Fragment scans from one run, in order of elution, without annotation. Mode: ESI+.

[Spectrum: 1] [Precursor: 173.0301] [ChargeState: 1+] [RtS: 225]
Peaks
89.9399(4),99.0031(9),107.9507(4),122.0193(59),125.9611(6)
130.9664(7),132.0036(15),148.9771(22),149.9408(6),150.0143(100)
END

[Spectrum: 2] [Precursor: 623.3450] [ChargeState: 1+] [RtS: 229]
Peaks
70.0657(4),84.0813(4),140.0685(9),166.1230(5),180.1018(8)
245.7649(5),299.1377(10),301.1545(29),343.1656(32),344.1728(100)
345.1787(5),466.2335(71),467.2401(19),468.2491(40),591.3188(78)
592.3173(6)
END

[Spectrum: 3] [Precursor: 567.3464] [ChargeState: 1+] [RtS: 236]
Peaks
70.0656(69),81.9840(53),86.0963(70),119.0858(62),120.0196(51)
359.3110(55),481.2467(83),549.3344(100)
END

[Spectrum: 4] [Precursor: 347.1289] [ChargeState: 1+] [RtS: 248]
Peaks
81.0702(2),83.0858(1),85.0651(2),97.0650(4),109.0648(3)
123.0803(1),145.1013(2),197.0934(2),270.1226(2),284.1379(35)
285.1438(4),302.1735(1),316.1281(39),317.1313(4),329.2120(2)
330.1697(3),347.1292(100)
END

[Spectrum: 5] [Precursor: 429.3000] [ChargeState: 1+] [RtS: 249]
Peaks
69.0703(21),81.0700(72),93.0698(26),95.0854(52),99.0805(94)
105.0699(24),107.0855(35),109.1012(48),119.0856(22),121.1010(33)
131.0856(27),133.1012(23),145.1013(42),147.1165(25),157.1012(37)
159.1176(33),171.1170(23),227.1796(20),271.2051(20),313.2161(20)
393.2773(25),411.2882(100)
END

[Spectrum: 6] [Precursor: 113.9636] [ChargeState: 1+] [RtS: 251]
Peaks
60.9581(6),71.0294(100),72.0811(5),72.9374(48),80.0346(25)
90.0008(4),90.0197(5),90.9477(29),91.0009(5),96.0806(10)
100.0242(4),108.9585(11),113.9636(8)
END

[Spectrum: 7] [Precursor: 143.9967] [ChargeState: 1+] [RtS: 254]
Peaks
56.9653(14),70.0129(11),79.0181(100),84.9598(56),88.0232(72)
97.0284(5),102.9703(15),120.9808(8),121.9662(13),122.0193(24)
134.0126(3)
END

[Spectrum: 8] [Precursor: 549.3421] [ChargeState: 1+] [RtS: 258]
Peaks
140.0683(10),299.1750(40),300.1826(100),301.1872(8),424.2602(8)
425.2676(13),463.2366(4),481.2438(3),499.2605(3),549.3411(48)
END

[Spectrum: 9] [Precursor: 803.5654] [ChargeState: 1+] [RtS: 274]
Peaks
159.1171(6),161.1324(4),171.1170(3),213.1279(4),213.1642(5)
281.2256(6),305.2260(4),323.2374(9),341.2479(100),342.2511(8)
355.2635(10),359.2581(29),373.2738(6)
END

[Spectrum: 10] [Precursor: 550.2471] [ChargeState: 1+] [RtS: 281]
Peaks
81.0700(4),95.0857(4),109.1013(4),121.1014(3),133.1011(4)
140.0682(16),145.1013(4),159.1172(9),161.1327(4),381.3153(18)
399.3259(39),407.1664(8),409.1820(14),417.3364(33),424.2214(7)
427.1935(41),445.2039(100),446.2068(9),463.2148(14),509.2200(76)
510.2237(10),527.2309(7)
END

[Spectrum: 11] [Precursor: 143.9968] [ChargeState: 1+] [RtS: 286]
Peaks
56.9653(13),62.9295(5),70.0128(11),79.0181(100),84.9598(33)
88.0232(70),97.0285(5),102.9703(9),120.9810(5),121.9662(33)
122.0193(18)
END

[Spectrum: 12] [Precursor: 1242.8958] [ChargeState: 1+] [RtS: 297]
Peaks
319.2421(3),337.2531(5),355.2635(100),356.2661(6),373.2740(70)
374.2779(4),391.2839(4),426.3216(28)
END

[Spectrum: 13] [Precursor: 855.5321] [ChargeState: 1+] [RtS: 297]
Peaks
355.2632(8),429.2324(9),447.2475(100),447.3108(10),448.2478(11)
465.2523(72),466.2571(10)
END

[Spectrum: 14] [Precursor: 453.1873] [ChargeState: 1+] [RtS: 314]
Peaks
81.0700(4),95.0855(5),109.1011(4),121.1012(4),135.1170(5)
343.1360(12),357.2794(5),381.3171(4),389.1413(5),399.3260(6)
411.2523(4),413.2668(100),417.2377(3),447.2412(4),453.1901(24)
END

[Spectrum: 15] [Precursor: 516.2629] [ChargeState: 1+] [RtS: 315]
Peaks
95.0855(4),100.8837(3),107.0490(5),109.1012(4),121.1012(4)
140.0676(5),429.2303(23),447.2425(97),448.2463(5),465.2516(100)
466.2521(12),493.2474(22),497.3351(4),498.3449(4)
END

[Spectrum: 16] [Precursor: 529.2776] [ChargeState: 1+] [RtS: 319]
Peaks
309.1301(5),395.1672(5),409.1800(10),411.1982(59),412.2014(7)
429.2088(100),430.2128(13),446.2112(6),447.2175(34),465.2281(16)
470.2359(15),511.3409(7)
END

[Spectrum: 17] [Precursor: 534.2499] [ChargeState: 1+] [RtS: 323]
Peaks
107.0855(4),383.3289(16),393.1730(11),394.1757(4),401.3414(22)
407.1679(4),409.1815(19),411.1436(3),411.1977(93),412.2026(5)
427.1961(3),428.2029(4),429.2090(100),430.2111(10),447.2188(45)
449.1993(30),450.2032(9),452.2263(8),463.2886(10),490.2227(3)
493.2302(18)
END

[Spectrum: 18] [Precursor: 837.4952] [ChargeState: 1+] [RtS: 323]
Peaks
345.1513(3),355.1732(12),359.1297(8),371.1671(10),387.1608(7)
409.1809(20),410.1904(8),411.1981(51),412.2000(7),415.1968(6)
427.1898(13),428.2005(4),429.2091(11),445.2035(100),446.2081(22)
447.2133(3),463.2141(33),464.2169(7),819.4868(6),837.4912(11)
END

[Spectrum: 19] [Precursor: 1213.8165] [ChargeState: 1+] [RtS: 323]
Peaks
141.1343(4),207.1051(4),429.2323(34),447.2419(100),448.2436(16)
465.2516(84),466.2543(16),495.4407(4),581.5540(3),819.4966(5)
820.5095(5),821.5173(31),822.5317(6),929.6014(4),989.3555(6)
989.5593(4)
END

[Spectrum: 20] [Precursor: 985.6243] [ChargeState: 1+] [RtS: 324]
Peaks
155.0536(7),180.1023(11),345.1812(9),422.1511(7),470.2667(26)
482.1612(7),532.3403(7),550.3535(100),568.3624(11),595.3498(27)
675.4381(30),693.4430(48)
END

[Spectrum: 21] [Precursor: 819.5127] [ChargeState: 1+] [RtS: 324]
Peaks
429.2399(100),430.2432(12),447.2439(20),465.2517(8),819.5081(4)
END

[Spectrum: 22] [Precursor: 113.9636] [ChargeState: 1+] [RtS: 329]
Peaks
60.9583(3),62.0243(5),70.0291(3),71.0294(100),72.9374(71)
80.0346(30),90.0008(12),90.0197(3),90.9478(44),91.0008(10)
96.0809(3),99.0061(15),100.0058(4),100.0243(4),108.9582(12)
113.9637(11)
END

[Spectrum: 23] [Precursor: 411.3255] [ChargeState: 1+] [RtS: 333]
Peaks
81.0701(23),93.0698(19),95.0855(36),105.0701(18),109.1012(45)
121.0648(28),121.1013(19),135.0806(23),135.1167(19),147.1167(11)
159.0808(21),159.1169(17),173.0965(26),175.1118(70),201.1275(31)
201.1640(11),215.1433(42),229.1594(31),247.1688(38),301.2155(20)
327.2316(30),411.3294(100)
END

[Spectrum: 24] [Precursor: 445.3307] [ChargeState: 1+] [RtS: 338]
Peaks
69.0702(12),81.0700(24),83.0857(7),93.0697(9),95.0855(28)
107.0855(9),109.1013(22),119.0854(9),121.1011(8),123.1166(8)
135.1168(9),145.1015(8),149.0964(100),149.1327(8),150.1001(23)
151.0751(8),161.1324(11),177.1639(8),189.1288(9),277.1790(8)
409.3116(9),427.3203(24)
END

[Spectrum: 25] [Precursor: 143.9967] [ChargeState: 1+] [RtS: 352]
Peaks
56.9653(15),62.9294(4),70.0129(12),79.0181(100),84.9598(20)
88.0232(74),102.9703(6),120.9809(3),121.9662(27),122.0193(7)
END

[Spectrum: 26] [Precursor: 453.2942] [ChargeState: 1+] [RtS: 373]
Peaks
95.0857(8),121.9438(5),128.0315(12),145.1019(6),189.0934(5)
288.0934(5),310.3559(6),313.2746(8),366.2599(10),389.0780(5)
453.2953(100)
END

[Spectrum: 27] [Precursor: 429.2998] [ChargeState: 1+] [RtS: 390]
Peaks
51.8936(4),57.0702(6),61.0318(4),67.9141(5),81.0700(7)
95.0856(10),97.1011(6),109.1012(11),118.0583(6),145.1013(7)
159.1149(6),207.7626(6),256.8333(7),299.1624(7),316.1651(8)
360.6725(7),373.4214(6),411.2850(8),429.2964(100)
END

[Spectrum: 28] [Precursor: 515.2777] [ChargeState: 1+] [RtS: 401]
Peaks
89.0598(7),140.0683(70),159.8175(7),202.8964(7),203.0215(13)
263.8417(7),339.1657(8),357.1754(9),399.1845(9),413.1986(31)
415.2125(81),416.2152(11),433.2184(90),451.2368(36),464.8459(7)
469.2445(100),474.2505(14)
END

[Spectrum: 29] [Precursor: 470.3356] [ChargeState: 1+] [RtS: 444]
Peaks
51.0786(2),116.8843(2),164.9648(3),248.8673(2),321.2768(35)
369.2767(10),370.2786(3),470.3362(100)
END

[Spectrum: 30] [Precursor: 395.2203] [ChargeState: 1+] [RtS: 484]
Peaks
116.9721(45),116.9848(11),131.0003(18),145.0159(11),157.0152(9)
158.9954(20),173.0110(57),174.9898(66),177.0058(38),181.0525(8)
185.0108(20),187.0266(24),189.0059(77),191.0216(19),195.0672(9)
199.0273(9),203.0215(23),209.0835(11),313.1663(39),331.1775(100)
349.1878(66),367.1986(11)
END

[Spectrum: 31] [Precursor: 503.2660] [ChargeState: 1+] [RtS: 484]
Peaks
145.0160(7),170.0417(4),178.0236(4),181.0523(9),185.0476(7)
189.0053(6),195.0680(5),199.0270(9),209.0834(7),213.0424(20)
217.0371(15),227.0572(15),231.0535(16),261.0420(4),263.0556(5)
277.0730(19),281.1038(6),289.0742(5),295.1198(8),351.1827(26)
353.1979(6),503.2667(100)
END

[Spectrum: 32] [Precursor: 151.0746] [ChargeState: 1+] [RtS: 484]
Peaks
78.9990(7),87.0041(9),88.0043(100),97.0096(72),106.0149(4)
111.0202(23),113.9638(3),115.9641(19),116.9721(3),133.9746(12)
138.9801(10),151.0755(5)
END

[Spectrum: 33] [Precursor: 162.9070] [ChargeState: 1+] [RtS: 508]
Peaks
68.9428(13),105.0337(100),113.9637(31),122.0708(55),131.9744(15)
END

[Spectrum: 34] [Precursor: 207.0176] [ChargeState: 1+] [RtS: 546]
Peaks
115.9641(100),116.9717(6),124.0869(5),133.9748(49),148.0868(7)
156.9909(8),165.1137(21),165.9914(7),166.0978(9),184.0020(16)
190.0969(5)
END

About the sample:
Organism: Rattus norvegicus
Instrument: maXis
Sample: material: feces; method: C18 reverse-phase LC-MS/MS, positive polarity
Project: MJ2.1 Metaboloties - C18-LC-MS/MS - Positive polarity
